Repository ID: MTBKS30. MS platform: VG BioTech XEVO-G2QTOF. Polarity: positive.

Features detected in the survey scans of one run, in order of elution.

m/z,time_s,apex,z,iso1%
279.232,568,2.3e2,-,-
142.990,568,1.6e2,-,-
158.959,568,1.5e2,-,-
256.917,568,1.5e2,-,-
449.103,568,2.4e2,-,-
171.149,568,2.2e2,-,-
176.087,568,1.3e2,-,-
353.090,569,1.3e2,-,-
106.084,569,1.5e2,-,-
188.954,569,1.8e2,-,-
115.964,569,1.5e2,-,-
102.130,569,1.4e2,-,-
143.957,569,1.4e2,-,-
154.965,569,1.4e2,-,-
297.242,569,1.6e2,-,-
114.017,569,1.3e2,-,-
223.988,570,2.9e2,-,-
131.535,570,2.2e2,-,-
186.981,570,4.1e2,-,-
141.982,570,2.7e2,-,-
284.914,570,2.0e2,-,-
281.250,570,2.3e2,-,-
195.996,570,1.9e2,-,-
158.959,571,1.6e2,-,-
109.521,571,1.4e2,-,-
190.956,571,2.0e2,-,-
158.962,571,2.7e2,-,-
355.105,571,2.5e2,-,-
113.020,571,1.9e2,-,-
195.990,573,2.2e2,-,-
182.961,573,1.4e2,-,-
113.017,573,3.7e2,-,-
180.006,573,1.2e2,-,-
165.984,573,1.9e2,-,-
190.960,573,1.4e2,-,-
255.230,574,3.3e2,-,-
148.061,574,2.6e2,-,-
147.932,574,2.4e2,-,-
85.076,574,1.7e2,-,-
279.234,574,1.7e2,-,-
114.017,574,2.2e2,-,-
213.186,574,1.2e2,-,-
132.531,574,1.7e2,-,-
163.038,574,4.2e2,-,-
91.503,574,1.9e2,-,-
115.965,574,1.8e2,-,-
165.989,574,1.4e2,-,-
283.259,575,1.3e2,-,-
110.021,575,2.2e2,-,-
131.532,575,2.2e2,-,-
156.989,575,2.2e2,-,-
284.917,575,1.5e2,-,-
106.089,575,1.4e2,-,-
186.979,576,3.2e2,-,-
449.102,576,1.8e2,-,-
131.534,576,2.8e2,-,-
158.959,576,1.8e2,-,-
91.507,577,1.5e2,-,-
255.235,577,2.8e2,-,-
153.129,577,1.6e2,-,-
140.998,577,1.7e2,-,-
223.987,577,2.9e2,-,-
91.504,578,3.3e2,-,-
148.062,578,1.9e2,-,-
160.096,578,1.4e2,-,-
182.961,578,2.1e2,-,-
188.957,578,2.4e2,-,-
256.919,578,1.7e2,-,-
91.006,578,1.2e2,-,-
142.990,578,1.7e2,-,-
158.962,578,1.5e2,-,-
354.096,579,1.6e2,-,-
106.087,579,1.4e2,-,-
153.139,579,1.4e2,-,-
354.931,579,1.3e2,-,-
284.913,579,1.8e2,-,-
190.958,579,1.7e2,-,-
156.992,579,2.6e2,-,-
284.910,579,2.2e2,-,-
182.965,580,1.8e2,-,-
165.981,580,1.6e2,-,-
449.101,580,1.4e2,-,-
151.037,580,1.3e2,-,-
281.250,580,1.9e2,-,-
176.093,580,1.8e2,-,-
140.989,580,1.2e2,-,-
141.990,580,1.7e2,-,-
109.521,580,1.3e2,-,-
153.127,581,1.5e2,-,-
256.918,581,1.6e2,-,-
148.059,581,1.3e2,-,-
143.957,581,1.7e2,-,-
171.147,581,1.3e2,-,-
158.961,581,2.0e2,-,-
195.996,581,1.7e2,-,-
449.106,582,1.9e2,-,-
99.511,582,1.2e2,-,-
140.997,583,3.3e2,-,-
131.533,583,3.1e2,-,-
132.529,583,1.7e2,-,-
94.044,583,1.3e2,-,-
113.018,583,4.8e2,-,-
130.049,583,1.8e2,-,-
283.263,583,1.8e2,-,-
256.922,583,1.5e2,-,-
284.919,583,1.4e2,-,-
85.076,584,1.5e2,-,-
190.955,584,2.2e2,-,-
156.993,584,2.1e2,-,-
142.991,584,1.4e2,-,-
186.954,584,1.2e2,-,-
223.989,585,3.0e2,-,-
281.247,585,2.7e2,-,-
279.234,585,2.6e2,-,-
195.993,585,1.6e2,-,-
148.056,585,1.4e2,-,-
153.131,585,1.3e2,-,-
147.935,585,1.8e2,-,-
163.035,585,1.8e2,-,-
283.261,585,1.4e2,-,-
148.061,586,1.4e2,-,-
112.519,586,4.1e2,-,-
449.110,586,2.6e2,-,-
110.019,586,2.4e2,-,-
355.104,586,2.1e2,-,-
130.047,586,1.5e2,-,-
165.984,586,1.3e2,-,-
190.959,586,1.3e2,-,-
99.512,586,1.6e2,-,-
114.017,586,1.5e2,-,-
158.957,586,1.4e2,-,-
115.964,586,1.3e2,-,-
279.228,587,2.3e2,-,-
284.905,587,1.5e2,-,-
223.988,587,3.3e2,-,-
188.979,587,1.7e2,-,-
106.086,587,1.6e2,-,-
121.064,587,1.5e2,-,-
149.932,587,1.5e2,-,-
353.090,588,1.8e2,-,-
176.090,588,1.6e2,-,-
141.983,588,3.9e2,-,-
156.991,588,2.0e2,-,-
85.075,588,1.5e2,-,-
454.288,588,1.4e2,-,-
182.962,589,1.9e2,-,-
449.104,589,2.0e2,-,-
110.021,589,2.0e2,-,-
186.982,589,4.8e2,-,-
140.995,589,2.6e2,-,-
223.996,590,1.9e2,-,-
109.522,590,1.5e2,-,-
186.978,590,3.8e2,-,-
114.018,590,1.8e2,-,-
454.292,590,1.7e2,-,-
91.500,590,1.3e2,-,-
284.906,590,2.3e2,-,-
496.348,590,2.2e2,-,-
127.037,590,1.4e2,-,-
496.330,591,2.3e2,-,-
149.932,591,2.1e2,-,-
256.916,591,1.6e2,-,-
176.088,591,1.5e2,-,-
399.244,591,1.2e2,-,-
297.246,591,2.1e2,-,-
160.985,591,1.2e2,-,-
130.049,591,1.4e2,-,-
496.340,592,3.3e2,-,-
91.504,593,3.9e2,-,-
148.059,593,2.2e2,-,-
149.933,594,1.8e2,-,-
142.987,594,1.7e2,-,-
190.955,594,1.5e2,-,-
195.996,594,1.3e2,-,-
281.250,594,2.6e2,-,-
449.098,594,2.1e2,-,-
255.234,594,3.2e2,-,-
190.959,594,1.6e2,-,-
153.127,594,1.6e2,-,-
131.535,594,2.8e2,-,-
141.980,594,2.8e2,-,-
223.986,594,2.5e2,-,-
147.930,594,2.0e2,-,-
335.198,594,1.6e2,-,-
141.987,595,1.3e2,-,-
283.264,595,2.2e2,-,-
140.990,595,2.0e2,-,-
149.928,595,1.9e2,-,-
143.959,595,1.7e2,-,-
106.087,595,1.4e2,-,-
158.960,595,2.3e2,-,-
496.340,595,1.9e2,-,-
163.034,595,1.7e2,-,-
297.244,595,1.6e2,-,-
121.066,595,1.5e2,-,-
115.962,596,1.3e2,-,-
449.112,596,2.1e2,-,-
131.532,596,2.8e2,-,-
85.077,596,1.8e2,-,-
283.261,596,2.9e2,-,-
147.933,596,1.8e2,-,-
195.991,596,1.3e2,-,-
284.911,597,1.9e2,-,-
142.991,597,1.3e2,-,-
279.234,597,3.2e2,-,-
186.979,597,3.1e2,-,-
94.045,597,1.5e2,-,-
171.149,597,1.3e2,-,-
255.237,598,2.6e2,1,23
182.964,598,2.0e2,-,-
160.983,598,1.6e2,-,-
223.990,598,3.2e2,-,-
110.019,598,2.4e2,-,-
190.954,598,1.8e2,-,-
149.933,598,1.7e2,-,-
114.016,598,1.7e2,-,-
113.016,598,4.0e2,-,-
106.086,598,2.2e2,-,-
156.992,598,2.2e2,-,-
185.987,598,1.5e2,-,-
449.118,598,1.5e2,-,-
281.251,598,2.1e2,-,-
130.048,598,2.1e2,-,-
195.995,598,1.4e2,-,-
140.995,599,3.6e2,-,-
186.988,599,1.8e2,-,-
297.239,599,1.4e2,-,-
255.232,599,3.7e2,-,-
279.229,599,2.4e2,-,-
163.042,599,2.2e2,-,-
148.064,599,1.4e2,-,-
149.024,599,1.3e2,-,-
182.963,599,2.0e2,-,-
160.099,599,1.2e2,-,-
91.502,600,2.4e2,-,-
284.915,600,2.3e2,-,-
149.929,600,1.3e2,-,-
171.146,600,1.9e2,-,-
160.095,600,2.1e2,-,-
255.229,601,2.7e2,-,-
279.236,601,1.9e2,-,-
101.071,601,1.8e2,-,-
353.088,601,1.5e2,-,-
113.022,601,1.3e2,-,-
205.196,601,1.3e2,-,-
91.507,601,1.6e2,-,-
223.984,601,2.5e2,-,-
149.932,601,1.8e2,-,-
153.130,601,1.6e2,-,-
115.963,601,1.3e2,-,-
284.909,602,2.2e2,-,-
195.997,602,1.6e2,-,-
178.993,602,1.5e2,-,-
158.965,602,1.4e2,-,-
140.993,602,2.7e2,-,-
144.981,602,1.5e2,-,-
171.152,602,1.3e2,-,-
171.147,602,1.6e2,-,-
102.032,602,1.4e2,-,-
279.242,604,1.9e2,-,-
140.989,604,1.8e2,-,-
121.064,604,1.3e2,-,-
156.990,604,2.3e2,-,-
101.072,604,1.9e2,-,-
132.532,604,1.6e2,-,-
165.987,604,1.4e2,-,-
178.989,604,1.4e2,-,-
131.532,604,3.4e2,-,-
176.090,604,1.9e2,-,-
130.049,604,1.9e2,-,-
188.955,604,1.8e2,-,-
114.015,604,1.4e2,-,-
286.905,605,1.4e2,-,-
284.913,605,2.2e2,-,-
258.911,605,1.4e2,-,-
185.989,605,1.3e2,-,-
163.041,605,4.3e2,-,-
148.061,605,1.9e2,-,-
160.094,605,1.5e2,-,-
99.512,605,1.3e2,-,-
283.265,606,3.8e2,1,26
256.913,606,2.5e2,-,-
186.981,606,4.8e2,-,-
190.958,606,2.3e2,-,-
149.931,606,2.0e2,-,-
279.232,606,1.9e2,-,-
176.094,606,1.7e2,-,-
281.249,606,2.0e2,-,-
279.160,607,2.2e2,-,-
158.960,607,1.8e2,-,-
449.111,607,2.6e2,-,-
114.014,607,1.6e2,-,-
176.089,607,2.0e2,-,-
143.958,607,1.4e2,-,-
223.989,607,3.8e2,-,-
141.984,607,3.5e2,-,-
148.058,607,1.7e2,-,-
251.145,607,1.4e2,-,-
195.995,608,1.6e2,-,-
106.086,608,2.2e2,-,-
283.261,608,3.3e2,-,-
156.989,608,2.6e2,-,-
130.051,609,1.9e2,-,-
188.960,609,1.9e2,-,-
91.508,609,1.6e2,-,-
91.503,609,3.6e2,-,-
223.985,609,2.5e2,-,-
126.974,609,1.4e2,-,-
160.097,609,1.7e2,-,-
110.020,610,1.9e2,-,-
165.987,610,1.8e2,-,-
241.218,610,1.3e2,-,-
113.017,610,4.5e2,-,-
99.511,610,1.7e2,-,-
381.083,610,1.7e2,-,-
94.045,610,1.4e2,-,-
178.991,610,1.4e2,-,-
142.987,610,1.4e2,-,-
297.244,610,1.4e2,-,-
132.530,610,1.4e2,-,-
188.956,610,2.0e2,-,-
151.034,610,1.3e2,-,-
267.266,610,1.3e2,-,-
186.982,610,4.1e2,-,-
110.017,611,1.8e2,-,-
176.092,611,2.0e2,-,-
171.148,611,1.3e2,-,-
163.034,612,4.0e2,-,-
112.518,612,3.8e2,-,-
147.933,612,2.2e2,-,-
284.915,612,1.8e2,-,-
182.959,612,1.8e2,-,-
156.994,612,2.3e2,-,-
284.908,612,1.6e2,-,-
167.993,612,1.8e2,-,-
267.271,612,1.5e2,-,-
279.233,612,1.4e2,-,-
190.960,612,1.7e2,-,-
151.035,612,1.4e2,-,-
141.982,613,3.8e2,-,-
190.957,613,2.3e2,-,-
94.045,613,1.4e2,-,-
195.991,613,1.4e2,-,-
285.915,614,1.6e2,-,-
297.241,614,2.2e2,-,-
169.978,614,1.5e2,-,-
355.094,614,1.4e2,-,-
147.930,615,1.6e2,-,-
165.980,615,1.3e2,-,-
160.096,615,2.0e2,-,-
284.271,615,1.8e2,-,-
182.965,615,1.6e2,-,-
449.107,615,2.5e2,-,-
171.146,615,2.4e2,-,-
149.024,616,2.1e2,-,-
153.124,616,1.3e2,-,-
176.091,616,2.3e2,-,-
142.989,616,1.3e2,-,-
140.994,616,3.0e2,-,-
281.251,616,2.0e2,-,-
171.151,616,1.7e2,-,-
449.097,616,1.3e2,-,-
131.534,616,2.6e2,-,-
101.071,616,2.2e2,-,-
284.913,616,2.1e2,-,-
85.076,616,1.8e2,-,-
147.934,617,1.4e2,-,-
195.996,617,1.3e2,-,-
115.965,617,1.3e2,-,-
112.520,617,3.9e2,-,-
255.230,617,2.0e2,-,-
102.126,617,1.7e2,-,-
110.020,617,1.6e2,-,-
158.961,617,1.6e2,-,-
267.269,618,1.7e2,-,-
148.061,618,1.8e2,-,-
267.275,618,1.8e2,-,-
281.246,618,1.6e2,-,-
353.084,618,1.5e2,-,-
94.045,618,1.4e2,-,-
182.961,619,2.3e2,-,-
91.504,619,2.7e2,-,-
149.932,619,2.4e2,-,-
143.960,619,1.7e2,-,-
114.016,619,1.5e2,-,-
381.078,619,1.2e2,-,-
165.985,619,1.2e2,-,-
355.095,619,1.4e2,-,-
268.085,620,3.4e2,-,-
160.095,620,2.5e2,-,-
284.265,620,1.7e2,-,-
140.994,620,3.1e2,-,-
255.238,620,1.5e2,-,-
91.502,620,3.8e2,-,-
449.111,620,2.6e2,-,-
148.063,620,1.9e2,-,-
149.021,620,1.9e2,-,-
102.125,620,1.8e2,-,-
267.264,620,1.8e2,-,-
284.909,621,3.3e2,-,-
